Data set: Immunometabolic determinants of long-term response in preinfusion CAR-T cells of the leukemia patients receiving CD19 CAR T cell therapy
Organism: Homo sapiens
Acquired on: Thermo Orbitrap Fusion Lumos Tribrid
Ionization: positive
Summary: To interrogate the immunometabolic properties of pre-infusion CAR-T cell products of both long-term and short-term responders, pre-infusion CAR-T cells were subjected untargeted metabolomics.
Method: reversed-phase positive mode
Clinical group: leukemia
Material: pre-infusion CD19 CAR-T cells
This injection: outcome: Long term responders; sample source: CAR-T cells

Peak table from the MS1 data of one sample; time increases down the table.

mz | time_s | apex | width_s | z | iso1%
138.0427 | 239 | 4.7e5 | 3 | - | -
307.0441 | 239 | 4.1e5 | 4 | - | -
366.1332 | 239 | 3.7e5 | 3 | - | -
1069.3770 | 239 | 3.7e5 | 3 | 2 | 123
588.1104 | 239 | 3.5e5 | 4 | - | -
119.0352 | 239 | 3.0e5 | 2 | - | -
139.0865 | 239 | 2.6e5 | 5 | - | -
306.0811 | 239 | 2.4e5 | 4 | - | -
327.5965 | 239 | 2.3e5 | 2 | - | -
348.0704 | 239 | 2.1e5 | 4 | - | -
198.1601 | 239 | 2.1e5 | 3 | - | -
118.1226 | 239 | 2.1e5 | 2 | - | -
334.1024 | 239 | 2.0e5 | 4 | - | -
431.0863 | 239 | 1.9e5 | 5 | - | -
811.2715 | 239 | 1.7e5 | 2 | - | -
667.1985 | 239 | 1.6e5 | 3 | - | -
141.9586 | 240 | 1.4e6 | 84 | - | -
380.1121 | 240 | 1.4e6 | 3 | 1 | 14
113.9636 | 240 | 1.2e6 | 2 | - | -
166.1568 | 240 | 6.6e5 | 3 | - | -
186.9564 | 240 | 6.3e5 | 17 | - | -
121.1576 | 240 | 4.3e5 | 3 | - | -
128.9507 | 240 | 3.9e5 | 18 | - | -
130.9664 | 240 | 2.3e5 | 17 | - | -
381.8597 | 240 | 2.1e5 | 3 | - | -
148.0186 | 240 | 2.0e5 | 13 | - | -
244.1191 | 240 | 1.9e5 | 3 | - | -
909.3236 | 240 | 1.7e5 | 3 | - | -
435.2436 | 240 | 1.6e5 | 2 | - | -
130.0079 | 240 | 6.6e5 | 3 | - | -
156.1383 | 240 | 3.8e5 | 4 | - | -
132.0035 | 240 | 3.3e5 | 12 | - | -
150.0142 | 240 | 2.7e5 | 9 | - | -
168.1599 | 240 | 2.3e5 | 3 | - | -
236.9388 | 240 | 1.5e5 | 16 | - | -
120.0236 | 241 | 3.8e5 | 4 | - | -
122.0194 | 241 | 2.4e5 | 7 | - | -
218.1387 | 241 | 1.4e6 | 3 | 1 | 11
207.9853 | 241 | 1.6e5 | 12 | - | -
488.2352 | 242 | 6.8e5 | 3 | 1 | 26
158.0028 | 243 | 1.5e6 | 14 | - | -
167.9770 | 243 | 1.5e5 | 13 | - | -
152.0707 | 243 | 6.4e5 | 8 | 1 | 11
150.0914 | 243 | 5.8e5 | 6 | - | -
125.0362 | 244 | 5.7e5 | 13 | - | -
188.0918 | 244 | 4.5e5 | 4 | - | -
120.0237 | 244 | 3.9e5 | 8 | - | -
130.0079 | 244 | 6.9e5 | 6 | - | -
124.0755 | 244 | 2.3e5 | 10 | - | -
122.0870 | 244 | 1.8e5 | 4 | - | -
173.0784 | 245 | 3.9e5 | 4 | - | -
121.0888 | 246 | 8.2e5 | 5 | - | -
123.0933 | 246 | 4.2e5 | 5 | - | -
151.0965 | 246 | 2.4e5 | 6 | - | -
107.0727 | 246 | 2.2e5 | 5 | - | -
152.1070 | 246 | 1.9e5 | 9 | - | -
120.0809 | 246 | 1.6e5 | 5 | - | -
180.0880 | 246 | 1.6e5 | 5 | - | -
113.0345 | 247 | 4.8e5 | 9 | - | -
354.5793 | 247 | 1.6e5 | 2 | - | -
145.0353 | 247 | 5.0e5 | 24 | - | -
208.1332 | 247 | 1.7e5 | 5 | - | -
138.0913 | 248 | 8.1e5 | 5 | 1 | 8
122.1023 | 248 | 4.8e5 | 8 | - | -
122.1036 | 248 | 4.7e5 | 5 | - | -
378.1330 | 248 | 3.6e5 | 3 | - | -
708.1504 | 248 | 2.3e5 | 5 | 1 | 27
379.0982 | 248 | 1.9e5 | 3 | - | -
367.1500 | 249 | 2.6e5 | 3 | - | -
137.9871 | 249 | 1.5e5 | 12 | - | -
143.0396 | 250 | 3.9e5 | 29 | - | -
146.1540 | 250 | 2.7e5 | 5 | - | -
154.9902 | 250 | 2.0e5 | 10 | - | -
167.0128 | 250 | 1.7e5 | 10 | - | -
113.9636 | 251 | 1.0e6 | 13 | - | -
380.1488 | 251 | 8.4e5 | 4 | - | -
120.0236 | 251 | 4.1e5 | 14 | - | -
201.0696 | 251 | 1.1e6 | 3 | - | -
178.2860 | 251 | 9.8e5 | 6 | - | -
130.0079 | 251 | 7.4e5 | 4 | - | -
141.0658 | 251 | 6.4e5 | 54 | - | -
102.0130 | 251 | 3.5e5 | 16 | - | -
552.1666 | 252 | 1.1e6 | 2 | - | -
545.1951 | 252 | 9.8e5 | 2 | - | -
103.0497 | 252 | 9.7e5 | 3 | - | -
581.1660 | 252 | 7.6e5 | 2 | - | -
393.1012 | 252 | 5.5e5 | 3 | - | -
106.0731 | 252 | 5.0e5 | 3 | - | -
145.0841 | 252 | 4.9e5 | 4 | - | -
169.4386 | 252 | 4.7e5 | 2 | - | -
166.5456 | 252 | 4.2e5 | 2 | - | -
167.6370 | 252 | 4.1e5 | 2 | - | -
119.6625 | 252 | 2.5e5 | 2 | - | -
121.4215 | 252 | 2.3e5 | 3 | - | -
122.5307 | 252 | 2.1e5 | 3 | - | -
127.0753 | 252 | 2.0e5 | 31 | - | -
587.1828 | 253 | 1.0e6 | 2 | - | -
387.0918 | 253 | 9.7e5 | 2 | - | -
553.1723 | 253 | 6.4e5 | 2 | - | -
575.1532 | 253 | 6.2e5 | 2 | - | -
377.1365 | 253 | 5.6e5 | 2 | - | -
251.0421 | 253 | 5.5e5 | 5 | - | -
409.0738 | 253 | 5.2e5 | 2 | - | -
103.0541 | 253 | 4.3e5 | 3 | - | -
191.0897 | 253 | 3.4e5 | 4 | - | -
164.7887 | 253 | 3.0e5 | 4 | - | -
235.0646 | 253 | 2.6e5 | 5 | - | -
178.2829 | 254 | 8.1e5 | 4 | - | -
132.0035 | 255 | 1.5e5 | 11 | - | -
137.0593 | 255 | 1.8e5 | 15 | - | -
127.0501 | 255 | 1.6e5 | 10 | - | -
217.1047 | 256 | 6.4e5 | 4 | - | -
178.1226 | 256 | 4.7e5 | 6 | - | -
159.0763 | 256 | 1.5e5 | 30 | - | -
447.1181 | 256 | 1.5e5 | 14 | - | -
240.1807 | 256 | 2.6e5 | 4 | - | -
125.0556 | 256 | 1.6e5 | 139 | - | -
191.1631 | 257 | 7.8e5 | 3 | - | -
231.0841 | 257 | 6.6e5 | 4 | - | -
663.6881 | 257 | 3.7e5 | 3 | 3 | 120
462.1468 | 257 | 2.2e5 | 24 | - | -
209.1019 | 257 | 2.1e5 | 4 | - | -
220.1180 | 258 | 6.8e5 | 3 | - | -
242.1000 | 258 | 3.2e5 | 3 | - | -
790.3349 | 258 | 2.2e5 | 2 | - | -
202.1073 | 258 | 1.5e5 | 4 | - | -
996.7044 | 259 | 1.5e6 | 4 | 1 | 17
997.1055 | 259 | 1.1e6 | 4 | - | -
623.9451 | 259 | 2.8e5 | 3 | - | -
474.1735 | 259 | 2.4e5 | 3 | - | -
621.3170 | 259 | 1.7e5 | 3 | - | -
996.5035 | 259 | 1.3e6 | 4 | 1 | 30
1245.6276 | 259 | 1.1e6 | 4 | 2 | 81
1245.3774 | 259 | 9.4e5 | 4 | 2 | 132
623.0676 | 259 | 7.8e5 | 3 | 1 | 16
997.3057 | 259 | 6.8e5 | 4 | - | -
996.3033 | 259 | 5.1e5 | 4 | - | -
113.1072 | 259 | 4.4e5 | 4 | - | -
718.5105 | 259 | 3.9e5 | 3 | - | -
222.1489 | 259 | 3.9e5 | 3 | - | -
1245.1255 | 259 | 3.5e5 | 2 | - | -
628.4468 | 259 | 3.2e5 | 4 | - | -
837.4254 | 259 | 3.0e5 | 4 | 3 | 130
178.2824 | 259 | 2.8e5 | 3 | - | -
1004.7083 | 259 | 2.7e5 | 2 | - | -
1251.1244 | 259 | 1.7e5 | 4 | 2 | 106
1004.9077 | 259 | 1.7e5 | 3 | - | -
718.0807 | 260 | 7.7e5 | 3 | - | -
623.8197 | 260 | 5.6e5 | 5 | - | -
718.2235 | 260 | 5.5e5 | 3 | - | -
718.3671 | 260 | 4.8e5 | 3 | - | -
717.9373 | 260 | 4.5e5 | 4 | - | -
837.5923 | 260 | 2.5e5 | 4 | 3 | 163
628.3215 | 261 | 2.6e5 | 3 | 2 | 90
723.9412 | 261 | 1.8e5 | 4 | - | -
628.6970 | 261 | 1.8e5 | 6 | - | -
724.0840 | 261 | 1.5e5 | 4 | - | -
628.5722 | 261 | 2.2e5 | 5 | - | -
695.3490 | 262 | 9.5e5 | 3 | 2 | 44
208.1895 | 262 | 9.0e5 | 3 | - | -
556.4806 | 262 | 8.7e5 | 3 | - | -
695.0984 | 262 | 7.9e5 | 3 | 2 | 103
556.6812 | 262 | 7.5e5 | 3 | - | -
179.0897 | 262 | 2.6e5 | 3 | - | -
926.4610 | 262 | 2.4e5 | 3 | 3 | 149
557.0820 | 262 | 1.6e5 | 2 | - | -
724.2280 | 262 | 1.6e5 | 5 | - | -
997.2226 | 262 | 1.6e5 | 3 | - | -
620.0734 | 262 | 1.1e6 | 4 | - | -
826.5955 | 262 | 1.0e6 | 4 | - | -
708.7980 | 262 | 9.5e5 | 3 | - | -
991.3115 | 262 | 7.0e5 | 3 | - | -
556.2802 | 262 | 5.3e5 | 3 | - | -
298.0971 | 262 | 4.7e5 | 3 | - | -
708.9408 | 262 | 4.5e5 | 3 | - | -
556.8819 | 262 | 4.1e5 | 3 | - | -
826.9300 | 262 | 3.8e5 | 4 | - | -
619.6967 | 262 | 3.5e5 | 3 | - | -
551.2886 | 262 | 1.7e5 | 5 | - | -
826.0943 | 263 | 1.2e6 | 4 | 3 | 133
619.9482 | 263 | 1.1e6 | 4 | - | -
620.1988 | 263 | 8.2e5 | 3 | - | -
619.8228 | 263 | 7.8e5 | 3 | 2 | 61
991.5120 | 263 | 5.6e5 | 4 | - | -
708.0807 | 263 | 5.6e5 | 6 | 1 | 37
1238.8864 | 263 | 4.5e5 | 3 | 2 | 83
991.7123 | 263 | 4.4e5 | 3 | - | -
991.1110 | 263 | 4.4e5 | 3 | 1 | 42
825.9259 | 263 | 4.2e5 | 6 | - | -
1238.6359 | 263 | 3.8e5 | 3 | 2 | 110
991.9129 | 263 | 3.7e5 | 3 | - | -
620.4491 | 263 | 2.9e5 | 3 | - | -
180.1020 | 263 | 2.7e5 | 7 | - | -
551.1772 | 263 | 2.3e5 | 2 | - | -
990.9112 | 263 | 2.0e5 | 3 | - | -
551.3999 | 263 | 1.6e5 | 3 | - | -
131.1178 | 263 | 1.3e6 | 5 | - | -
125.9862 | 263 | 5.9e5 | 31 | - | -
194.1176 | 263 | 3.9e5 | 3 | - | -
714.2241 | 263 | 2.8e5 | 6 | - | -
